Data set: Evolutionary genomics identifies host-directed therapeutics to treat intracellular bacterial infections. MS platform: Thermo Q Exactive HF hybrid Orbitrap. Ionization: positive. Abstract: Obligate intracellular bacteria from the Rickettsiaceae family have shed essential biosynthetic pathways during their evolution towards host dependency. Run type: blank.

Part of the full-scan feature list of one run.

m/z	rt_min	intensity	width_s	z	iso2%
592.370	0.54	3.3e5	6	-	-
555.278	0.54	3.2e5	3	-	-
481.222	0.54	3.2e5	2	-	-
566.354	0.54	3.1e5	6	-	-
548.343	0.54	3.1e5	10	-	-
485.273	0.54	3.1e5	5	-	-
550.360	0.54	3.0e5	5	-	-
530.297	0.54	3.0e5	5	-	-
269.137	0.54	3.0e5	6	-	-
574.322	0.54	2.8e5	6	-	-
456.260	0.54	2.8e5	5	-	-
517.319	0.54	2.8e5	4	-	-
495.220	0.54	2.8e5	5	-	-
444.332	0.54	2.7e5	17	-	-
574.359	0.54	2.5e5	11	-	-
409.183	0.54	2.5e5	6	-	-
509.315	0.54	2.4e5	4	-	-
515.283	0.54	2.4e5	6	-	-
379.210	0.54	2.3e5	3	-	-
359.206	0.54	2.2e5	6	-	-
588.338	0.54	2.1e5	7	-	-
316.248	0.54	2.0e5	4	-	-
582.348	0.54	2.0e5	3	-	-
519.298	0.54	1.9e5	6	-	-
403.232	0.54	1.8e5	3	-	-
569.257	0.54	1.7e5	3	-	-
343.212	0.54	1.7e5	5	-	-
459.220	0.54	5.7e5	5	-	-
439.231	0.54	4.9e5	7	-	-
340.233	0.54	4.7e5	3	-	-
564.338	0.54	3.7e5	8	-	-
385.221	0.54	3.7e5	8	-	-
395.205	0.54	3.5e5	4	-	-
458.239	0.54	3.5e5	5	-	-
301.791	0.54	3.4e5	5	-	-
503.303	0.54	3.4e5	4	-	-
504.353	0.54	3.2e5	18	-	-
469.242	0.54	3.0e5	5	-	-
606.348	0.54	2.9e5	8	-	-
497.273	0.54	2.6e5	9	-	-
